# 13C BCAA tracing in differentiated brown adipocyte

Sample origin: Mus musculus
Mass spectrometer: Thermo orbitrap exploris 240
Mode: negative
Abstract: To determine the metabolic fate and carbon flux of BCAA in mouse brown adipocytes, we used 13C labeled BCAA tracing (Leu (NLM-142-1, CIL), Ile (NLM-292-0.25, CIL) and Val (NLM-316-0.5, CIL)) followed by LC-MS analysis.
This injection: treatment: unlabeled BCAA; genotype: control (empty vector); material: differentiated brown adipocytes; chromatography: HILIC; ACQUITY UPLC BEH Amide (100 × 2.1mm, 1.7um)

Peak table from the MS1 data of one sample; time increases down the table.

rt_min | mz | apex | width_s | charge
6.99 | 73.0295 | 8.1e5 | 8 | 1
6.99 | 324.0509 | 8.4e4 | 3 | -
7.00 | 151.0612 | 1.1e6 | 9 | -
7.00 | 172.9579 | 6.7e5 | 7 | -
7.00 | 188.0565 | 6.2e5 | 3 | -
7.00 | 242.0800 | 4.0e5 | 3 | -
7.00 | 154.0622 | 3.4e5 | 7 | -
7.00 | 253.0095 | 2.3e5 | 3 | -
7.00 | 398.1191 | 1.8e5 | 3 | -
7.00 | 400.0988 | 8.9e4 | 3 | -
7.00 | 480.1228 | 8.2e4 | 3 | -
7.02 | 193.0354 | 6.6e5 | 8 | -
7.02 | 330.0768 | 2.1e5 | 3 | -
7.02 | 196.9943 | 1.1e5 | 14 | -
7.02 | 154.9474 | 1.1e5 | 10 | -
7.02 | 336.0510 | 9.1e4 | 5 | -
7.03 | 194.9059 | 3.6e5 | 8 | -
7.03 | 235.9536 | 2.7e5 | 7 | -
7.03 | 278.0006 | 1.6e5 | 7 | -
7.03 | 232.9791 | 1.0e5 | 7 | -
7.03 | 143.9915 | 1.0e5 | 8 | -
7.03 | 313.9311 | 9.1e4 | 4 | -
7.06 | 506.1363 | 2.3e5 | 2 | -
7.06 | 116.9286 | 2.2e5 | 13 | -
7.07 | 404.1043 | 3.5e5 | 10 | 1
7.07 | 318.0766 | 3.0e5 | 5 | -
7.07 | 173.0931 | 2.8e5 | 3 | -
7.07 | 103.0401 | 1.9e5 | 9 | -
7.07 | 174.0884 | 1.9e5 | 4 | -
7.07 | 251.0149 | 1.8e5 | 3 | -
7.07 | 135.9806 | 1.8e5 | 5 | -
7.07 | 85.0295 | 1.5e5 | 3 | -
7.07 | 387.0256 | 1.4e5 | 7 | -
7.07 | 286.9738 | 1.2e5 | 10 | -
7.07 | 410.9872 | 1.1e5 | 6 | -
7.07 | 166.9837 | 1.1e5 | 10 | -
7.07 | 208.0284 | 9.6e4 | 2 | -
7.07 | 127.0513 | 9.4e4 | 4 | -
7.07 | 260.9804 | 8.7e4 | 6 | -
7.09 | 298.1145 | 1.1e6 | 4 | 1
7.09 | 366.1084 | 9.5e5 | 4 | 1
7.09 | 223.0200 | 8.6e5 | 5 | 1
7.09 | 87.0087 | 7.9e5 | 7 | -
7.09 | 547.1687 | 7.7e5 | 4 | -
7.09 | 182.0223 | 6.9e5 | 3 | -
7.09 | 284.0988 | 6.2e5 | 3 | -
7.09 | 131.0462 | 5.3e5 | 3 | -
7.09 | 104.0353 | 4.5e5 | 4 | -
7.09 | 261.0593 | 4.4e5 | 4 | -
7.09 | 246.9812 | 3.5e5 | 13 | -
7.09 | 311.1099 | 3.5e5 | 3 | -
7.09 | 305.0232 | 3.4e5 | 8 | -
7.09 | 191.0198 | 2.9e5 | 9 | -
7.09 | 200.0330 | 2.6e5 | 3 | -
7.09 | 377.0852 | 2.6e5 | 3 | -
7.09 | 156.9908 | 2.6e5 | 8 | -
7.09 | 263.0125 | 2.3e5 | 8 | -
7.09 | 165.0404 | 2.2e5 | 5 | -
7.09 | 221.0668 | 2.2e5 | 4 | -
7.09 | 236.0776 | 2.2e5 | 4 | -
7.09 | 343.0618 | 2.1e5 | 3 | -
7.09 | 116.0717 | 2.1e5 | 50 | -
7.09 | 345.0151 | 2.1e5 | 7 | -
7.09 | 99.0087 | 2.0e5 | 4 | -
7.09 | 463.0931 | 2.0e5 | 3 | -
7.09 | 321.0805 | 1.9e5 | 4 | -
7.09 | 204.9706 | 1.7e5 | 10 | -
7.09 | 353.1559 | 1.7e5 | 4 | -
7.09 | 293.1760 | 1.7e5 | 13 | 1
7.09 | 299.0063 | 1.5e5 | 5 | -
7.09 | 203.0859 | 1.3e5 | 3 | -
7.09 | 258.9824 | 1.2e5 | 5 | -
7.09 | 423.1120 | 1.1e5 | 3 | -
7.09 | 158.0094 | 1.1e5 | 8 | -
7.09 | 184.0285 | 1.1e5 | 4 | -
7.09 | 262.9554 | 1.1e5 | 9 | -
7.09 | 184.9379 | 9.9e4 | 4 | -
7.09 | 201.0710 | 9.4e4 | 3 | -
7.09 | 381.0088 | 9.4e4 | 8 | -
7.09 | 487.1780 | 8.8e4 | 3 | -
7.09 | 368.9764 | 8.8e4 | 11 | -
7.09 | 78.9586 | 8.6e4 | 4 | -
7.09 | 256.2364 | 8.1e4 | 24 | -
7.09 | 360.9890 | 7.8e4 | 4 | -
7.09 | 164.0387 | 7.7e4 | 3 | -
7.10 | 222.0620 | 8.1e5 | 4 | -
7.10 | 278.0259 | 6.8e5 | 3 | -
7.10 | 283.0299 | 6.3e5 | 4 | -
7.10 | 88.0404 | 6.1e5 | 21 | -
7.10 | 341.1084 | 5.7e5 | 4 | -
7.10 | 217.0030 | 5.2e5 | 13 | 1
7.10 | 114.0197 | 5.0e5 | 4 | -
7.10 | 199.0013 | 4.6e5 | 5 | -
7.10 | 130.0510 | 4.6e5 | 3 | -
7.10 | 115.0037 | 3.6e5 | 3 | -
7.10 | 203.0743 | 3.5e5 | 3 | -
7.10 | 401.1298 | 3.1e5 | 4 | -
7.10 | 281.0046 | 2.5e5 | 4 | -
7.10 | 177.0404 | 2.2e5 | 4 | -
7.10 | 156.0303 | 2.2e5 | 4 | -
7.10 | 159.0299 | 2.0e5 | 4 | -
7.10 | 175.0379 | 1.9e5 | 3 | -
7.10 | 203.0868 | 1.8e5 | 4 | -
7.10 | 328.9845 | 1.8e5 | 12 | -
7.10 | 71.0138 | 1.8e5 | 3 | -
7.10 | 163.0248 | 1.6e5 | 4 | -
7.10 | 282.0335 | 1.6e5 | 4 | -
7.10 | 365.0893 | 1.6e5 | 3 | -
7.10 | 331.0446 | 1.5e5 | 7 | -
7.10 | 324.0940 | 1.5e5 | 4 | -
7.10 | 324.0510 | 1.4e5 | 4 | -
7.10 | 363.0069 | 1.3e5 | 4 | -
7.10 | 175.0249 | 1.3e5 | 3 | -
7.10 | 166.9751 | 1.2e5 | 5 | -
7.10 | 344.1016 | 1.0e5 | 3 | -
7.10 | 305.9590 | 8.3e4 | 5 | -
7.10 | 303.9975 | 8.1e4 | 5 | -
7.10 | 205.0526 | 7.9e4 | 3 | -
7.12 | 155.0018 | 8.8e5 | 17 | -
7.12 | 119.0350 | 5.0e5 | 30 | -
7.12 | 269.0879 | 2.8e5 | 3 | -
7.12 | 416.0217 | 1.4e5 | 74 | -
7.12 | 96.9696 | 1.2e5 | 8 | -
7.13 | 231.0623 | 7.4e5 | 4 | -
7.13 | 180.0598 | 6.8e5 | 6 | -
7.13 | 250.0309 | 6.2e5 | 3 | -
7.13 | 326.1096 | 3.4e5 | 4 | -
7.13 | 278.9815 | 3.1e5 | 7 | -
7.13 | 416.1407 | 2.8e5 | 4 | -
7.13 | 335.0794 | 2.4e5 | 5 | -
7.13 | 332.0342 | 1.6e5 | 3 | -
7.13 | 361.0067 | 1.4e5 | 6 | -
7.13 | 266.0049 | 9.5e4 | 5 | -
7.15 | 562.0922 | 1.1e6 | 6 | 1
7.15 | 506.0981 | 9.7e5 | 3 | -
7.15 | 484.1161 | 7.5e5 | 3 | -
7.15 | 359.0442 | 6.7e5 | 3 | 1
7.15 | 228.0490 | 5.4e5 | 5 | -
7.15 | 331.0551 | 3.9e5 | 3 | -
7.15 | 181.9859 | 3.8e5 | 3 | -
7.15 | 528.0800 | 3.7e5 | 3 | -
7.15 | 488.1621 | 3.1e5 | 4 | -
7.15 | 353.0363 | 3.0e5 | 3 | -
7.15 | 320.0113 | 2.1e5 | 4 | -
7.15 | 183.9707 | 2.0e5 | 4 | -
7.15 | 147.0430 | 1.7e5 | 4 | -
7.15 | 353.0275 | 9.6e4 | 3 | -
7.15 | 168.9893 | 8.1e4 | 69 | -
7.16 | 293.0992 | 4.8e5 | 4 | -
7.16 | 136.9646 | 4.7e5 | 8 | -
7.16 | 245.9712 | 4.6e5 | 4 | -
7.16 | 451.1139 | 3.1e5 | 4 | -
7.16 | 194.9059 | 2.9e5 | 7 | -
7.16 | 163.0026 | 2.9e5 | 4 | -
7.16 | 98.0247 | 2.6e5 | 4 | -
7.16 | 336.0510 | 2.6e5 | 4 | -
7.16 | 78.9590 | 1.4e5 | 6 | -
7.16 | 201.9813 | 1.2e5 | 4 | -
7.16 | 320.0560 | 1.0e5 | 4 | -
7.16 | 286.0504 | 9.7e4 | 3 | -
7.16 | 130.9987 | 8.6e4 | 5 | -
7.17 | 497.0936 | 9.0e5 | 3 | -
7.17 | 475.1116 | 8.2e5 | 3 | -
7.17 | 123.9021 | 3.4e5 | 6 | -
7.17 | 305.0451 | 3.0e5 | 4 | -
7.17 | 367.0561 | 2.8e5 | 3 | -
7.17 | 519.0755 | 2.7e5 | 3 | -
7.17 | 160.0251 | 2.0e5 | 6 | -
7.17 | 513.0680 | 1.5e5 | 3 | -
7.17 | 125.9004 | 1.4e5 | 5 | -
7.17 | 331.0720 | 1.1e5 | 9 | -
7.19 | 657.1246 | 5.3e5 | 3 | 1
7.19 | 307.0746 | 2.5e5 | 3 | -
7.19 | 679.1062 | 2.4e5 | 3 | -
7.19 | 321.0876 | 1.9e5 | 4 | -
7.19 | 272.0889 | 1.9e5 | 3 | -
7.19 | 344.0319 | 1.6e5 | 3 | -
7.19 | 116.9345 | 1.2e5 | 8 | -
7.19 | 125.8991 | 1.1e5 | 7 | -
7.20 | 235.9917 | 3.6e5 | 8 | -
7.20 | 350.0399 | 2.5e5 | 4 | -
7.20 | 438.0822 | 2.1e5 | 6 | -
7.20 | 279.0350 | 1.9e5 | 3 | -
7.20 | 410.0613 | 1.9e5 | 4 | -
7.20 | 327.0018 | 1.2e5 | 6 | -
7.22 | 462.0799 | 7.4e5 | 4 | 1
7.22 | 484.0619 | 6.2e5 | 4 | 1
7.22 | 72.9931 | 3.3e5 | 3 | -
7.22 | 302.0496 | 2.4e5 | 3 | -
7.22 | 570.0762 | 1.6e5 | 4 | -
7.22 | 440.0981 | 1.2e5 | 3 | -
7.22 | 506.0437 | 1.1e5 | 3 | -
7.23 | 71.0138 | 7.1e5 | 5 | -
7.23 | 386.9689 | 5.2e5 | 3 | -
7.23 | 445.0209 | 4.4e5 | 3 | -
7.23 | 236.9993 | 3.7e5 | 8 | -
7.23 | 267.0359 | 3.1e5 | 3 | -
7.23 | 467.0030 | 2.3e5 | 3 | -
7.23 | 215.0173 | 2.1e5 | 5 | -
7.23 | 640.0662 | 1.9e5 | 3 | -
7.23 | 74.0247 | 1.8e5 | 34 | -
7.23 | 304.9917 | 1.3e5 | 4 | -
7.23 | 154.9963 | 1.2e5 | 6 | -
7.25 | 119.0350 | 4.4e5 | 5 | -
7.25 | 444.0370 | 3.0e5 | 4 | -
7.25 | 331.9480 | 2.9e5 | 5 | 1
7.25 | 310.0158 | 2.7e5 | 6 | -
7.25 | 331.9977 | 1.4e5 | 6 | -
7.25 | 130.0875 | 1.4e5 | 17 | -
7.25 | 313.9692 | 1.3e5 | 7 | -
7.25 | 466.0190 | 1.3e5 | 4 | -
7.25 | 203.0869 | 9.3e4 | 8 | -
7.25 | 319.0025 | 8.4e4 | 10 | -
7.26 | 314.9654 | 5.3e5 | 7 | -
7.26 | 443.0530 | 1.8e5 | 4 | -
7.26 | 619.0698 | 1.5e5 | 4 | -
7.26 | 461.0958 | 1.4e5 | 4 | -
7.26 | 483.0778 | 1.3e5 | 5 | -
7.26 | 442.0689 | 1.2e5 | 3 | -
7.26 | 465.0351 | 1.0e5 | 4 | -
7.26 | 301.0655 | 1.0e5 | 6 | -
7.28 | 287.0498 | 7.6e5 | 7 | 1
7.28 | 309.0318 | 3.1e5 | 6 | -
7.28 | 214.0333 | 2.9e5 | 12 | 1
7.28 | 232.9396 | 1.6e5 | 9 | -
7.28 | 316.0611 | 1.3e5 | 3 | -
7.28 | 251.9893 | 1.1e5 | 12 | -
7.29 | 236.0153 | 5.9e5 | 12 | 1
7.29 | 217.9918 | 4.0e5 | 14 | -
7.29 | 154.0122 | 2.0e5 | 12 | -
7.29 | 318.0185 | 1.9e5 | 12 | -
7.29 | 331.0137 | 1.7e5 | 8 | -
7.29 | 203.0309 | 1.3e5 | 3 | -
7.30 | 133.0110 | 4.9e5 | 6 | -
7.30 | 217.0078 | 3.2e5 | 11 | -
7.32 | 410.5632 | 3.0e5 | 4 | -
7.33 | 486.0432 | 1.5e5 | 3 | -
7.33 | 160.0615 | 1.1e5 | 3 | -
7.33 | 133.0334 | 9.2e4 | 13 | -
7.34 | 299.0063 | 8.1e4 | 21 | -
7.37 | 386.0330 | 1.5e5 | 4 | -
7.37 | 226.9963 | 1.3e5 | 7 | -
7.39 | 272.0542 | 3.0e5 | 4 | -
7.39 | 294.0362 | 8.5e4 | 4 | -
7.40 | 88.9880 | 4.0e5 | 5 | -
7.40 | 542.0809 | 2.3e5 | 4 | 1
7.40 | 263.0126 | 9.6e4 | 13 | -
7.41 | 146.9660 | 2.3e5 | 9 | -
7.41 | 223.0200 | 2.2e5 | 21 | -
7.41 | 246.9812 | 1.4e5 | 20 | -
7.41 | 305.0233 | 1.1e5 | 13 | 1
7.43 | 534.0972 | 2.3e5 | 3 | -
7.43 | 181.0094 | 1.0e5 | 21 | -
7.44 | 154.9474 | 7.9e4 | 18 | -
7.45 | 308.0560 | 2.8e5 | 3 | -
7.45 | 258.0385 | 2.2e5 | 4 | -
7.45 | 240.8708 | 1.7e5 | 12 | -
7.45 | 238.8701 | 1.3e5 | 12 | -
7.45 | 237.8712 | 1.1e5 | 12 | -
7.45 | 158.0094 | 1.0e5 | 5 | -
7.47 | 116.0354 | 1.1e5 | 5 | -
7.47 | 234.8722 | 1.0e5 | 12 | -
7.47 | 272.0890 | 9.2e4 | 6 | -
7.48 | 194.9059 | 5.8e5 | 11 | -
7.48 | 343.0688 | 5.5e5 | 3 | 1
7.48 | 374.0660 | 5.1e5 | 3 | -
7.48 | 78.9590 | 3.2e5 | 2 | -
7.48 | 455.0618 | 1.2e5 | 3 | -
7.48 | 425.0722 | 1.2e5 | 4 | -
7.48 | 365.0509 | 1.1e5 | 4 | -
7.50 | 353.0768 | 7.0e5 | 4 | 1
7.50 | 375.0588 | 1.3e5 | 4 | -
7.50 | 356.8813 | 1.1e5 | 8 | -
7.50 | 354.8805 | 7.8e4 | 8 | -
7.51 | 88.9880 | 4.3e5 | 8 | -
7.51 | 304.1152 | 2.7e5 | 3 | 1
7.51 | 154.0622 | 2.3e5 | 20 | -
7.51 | 403.5554 | 1.9e5 | 3 | 2
7.51 | 399.0461 | 1.2e5 | 3 | -
7.51 | 243.0987 | 9.7e4 | 2 | -
7.51 | 320.0560 | 8.4e4 | 10 | -
7.52 | 78.9590 | 5.3e5 | 7 | -
7.52 | 274.9916 | 1.5e5 | 8 | -
7.52 | 188.9626 | 1.4e5 | 7 | -
7.52 | 266.9401 | 1.0e5 | 8 | -
7.52 | 133.0182 | 9.3e4 | 4 | -
7.52 | 244.9598 | 9.0e4 | 5 | -
7.54 | 192.9883 | 3.0e5 | 8 | -
7.54 | 195.9058 | 1.4e5 | 11 | -
7.54 | 482.1449 | 1.3e5 | 4 | -
7.54 | 296.9735 | 1.2e5 | 7 | -
7.54 | 219.0622 | 1.0e5 | 2 | -
7.55 | 235.9536 | 5.8e5 | 16 | -
7.55 | 313.9311 | 2.0e5 | 14 | -
7.55 | 278.0006 | 1.5e5 | 14 | -
7.55 | 236.9531 | 1.2e5 | 15 | -
7.55 | 288.9498 | 9.8e4 | 14 | -
7.55 | 196.9943 | 8.8e4 | 17 | -
7.55 | 307.1149 | 8.2e4 | 4 | -
7.57 | 194.9059 | 8.9e5 | 7 | -
7.57 | 172.9579 | 5.8e5 | 17 | -
7.57 | 440.1323 | 3.8e5 | 3 | 1
7.57 | 116.9286 | 1.9e5 | 17 | -
7.57 | 225.0994 | 1.9e5 | 3 | -
7.57 | 272.8833 | 1.6e5 | 12 | -
7.57 | 219.5626 | 1.4e5 | 3 | -
7.57 | 232.9791 | 8.7e4 | 16 | -
7.57 | 208.9346 | 8.5e4 | 16 | -
7.58 | 188.0200 | 2.0e5 | 3 | -
7.58 | 179.0381 | 1.3e5 | 12 | -
7.59 | 134.0176 | 5.5e5 | 6 | -
7.61 | 314.9654 | 3.2e5 | 2 | -
7.61 | 216.9090 | 2.8e5 | 5 | -
7.61 | 537.0970 | 2.6e5 | 3 | -
7.61 | 200.9452 | 2.3e5 | 3 | -
7.61 | 312.8557 | 1.2e5 | 2 | -
7.61 | 282.9484 | 1.2e5 | 3 | -
7.61 | 350.8828 | 9.1e4 | 11 | -
7.61 | 313.9691 | 8.8e4 | 2 | -
7.62 | 563.1238 | 7.2e5 | 3 | 1
7.62 | 346.0553 | 6.0e5 | 7 | 1
7.62 | 661.0914 | 2.9e5 | 2 | -
7.62 | 444.0230 | 2.8e5 | 5 | -
7.62 | 238.8915 | 2.3e5 | 3 | -
7.62 | 178.9632 | 1.5e5 | 6 | -
7.62 | 635.0642 | 1.1e5 | 5 | -
7.62 | 281.0583 | 9.0e4 | 3 | -
7.62 | 118.9421 | 8.7e4 | 6 | -
7.63 | 336.8590 | 5.4e5 | 4 | -
7.63 | 196.8855 | 2.9e5 | 3 | -
7.63 | 259.8395 | 2.6e5 | 3 | -
7.63 | 429.0579 | 2.2e5 | 3 | -
7.63 | 434.8259 | 2.2e5 | 3 | -
7.63 | 218.9052 | 2.1e5 | 4 | -
7.63 | 232.8834 | 2.0e5 | 5 | -
7.63 | 330.8420 | 9.9e4 | 3 | -
7.63 | 230.9816 | 9.6e4 | 3 | -
7.63 | 275.0218 | 8.0e4 | 5 | -
7.65 | 314.8770 | 9.9e5 | 3 | -
7.65 | 254.8944 | 6.1e5 | 3 | -
7.65 | 143.0350 | 4.8e5 | 3 | 1
7.65 | 119.0350 | 4.1e5 | 22 | -
7.65 | 292.8951 | 4.0e5 | 3 | -
7.65 | 412.8440 | 3.3e5 | 3 | -
7.65 | 98.9643 | 2.8e5 | 3 | -
7.65 | 236.8838 | 2.7e5 | 3 | -
7.65 | 97.9595 | 2.6e5 | 4 | -
7.65 | 198.9192 | 2.2e5 | 3 | -
7.65 | 198.9277 | 1.4e5 | 3 | -
7.65 | 178.9128 | 1.1e5 | 3 | -
7.65 | 203.0742 | 1.0e5 | 5 | -
7.65 | 203.0870 | 8.9e4 | 4 | -
7.66 | 302.5337 | 5.8e5 | 4 | 2
7.66 | 252.9148 | 5.3e5 | 6 | -
7.66 | 726.0241 | 2.8e5 | 4 | -
7.66 | 823.9916 | 2.4e5 | 3 | -
7.66 | 175.9370 | 1.3e5 | 4 | -
7.66 | 300.0397 | 1.2e5 | 4 | -
7.66 | 176.9337 | 1.1e5 | 4 | -
7.66 | 234.9320 | 1.0e5 | 3 | -
7.68 | 251.9586 | 5.8e5 | 3 | -
7.68 | 252.9426 | 3.3e5 | 3 | -
7.68 | 628.0563 | 3.3e5 | 3 | -
7.68 | 125.0245 | 3.0e5 | 3 | -
7.68 | 290.9559 | 2.8e5 | 3 | -
7.68 | 99.0451 | 2.4e5 | 4 | -
7.68 | 496.0740 | 1.8e5 | 4 | -
7.68 | 270.9256 | 1.4e5 | 7 | -
7.68 | 748.0057 | 1.1e5 | 3 | -
7.68 | 279.9534 | 1.1e5 | 4 | -
7.68 | 402.0281 | 8.8e4 | 4 | -
7.69 | 305.0281 | 9.5e5 | 4 | 1
7.69 | 270.9318 | 7.9e5 | 4 | -
7.69 | 402.9865 | 5.0e5 | 3 | -
7.69 | 236.9880 | 4.9e5 | 3 | -
7.69 | 352.0451 | 3.6e5 | 3 | -
7.69 | 400.9709 | 3.4e5 | 3 | -
7.69 | 253.0096 | 3.0e5 | 8 | -
7.69 | 338.9883 | 2.6e5 | 3 | -
7.69 | 390.9908 | 2.4e5 | 3 | -
7.69 | 153.9911 | 2.2e5 | 7 | -
7.69 | 782.0514 | 1.5e5 | 3 | 1
7.69 | 313.0139 | 1.4e5 | 3 | -
7.69 | 271.9316 | 8.7e4 | 3 | 1
7.69 | 258.9862 | 8.6e4 | 4 | -
7.69 | 306.9628 | 8.4e4 | 3 | -
7.69 | 365.0015 | 7.9e4 | 4 | -
7.71 | 540.0536 | 8.1e5 | 4 | 1
7.71 | 168.9908 | 5.7e5 | 5 | -
7.71 | 744.1054 | 5.3e5 | 4 | 1
7.71 | 261.0018 | 5.1e5 | 5 | -
7.71 | 248.9838 | 4.4e5 | 4 | -
7.71 | 96.9696 | 3.9e5 | 5 | -
7.71 | 834.1161 | 3.6e5 | 3 | 1
7.71 | 73.5677 | 2.7e5 | 3 | -
7.71 | 326.0050 | 2.7e5 | 3 | -
7.71 | 760.0686 | 2.7e5 | 6 | 1
7.71 | 303.0124 | 2.5e5 | 3 | -
7.71 | 308.9784 | 2.4e5 | 4 | -
7.71 | 246.9681 | 2.2e5 | 4 | -
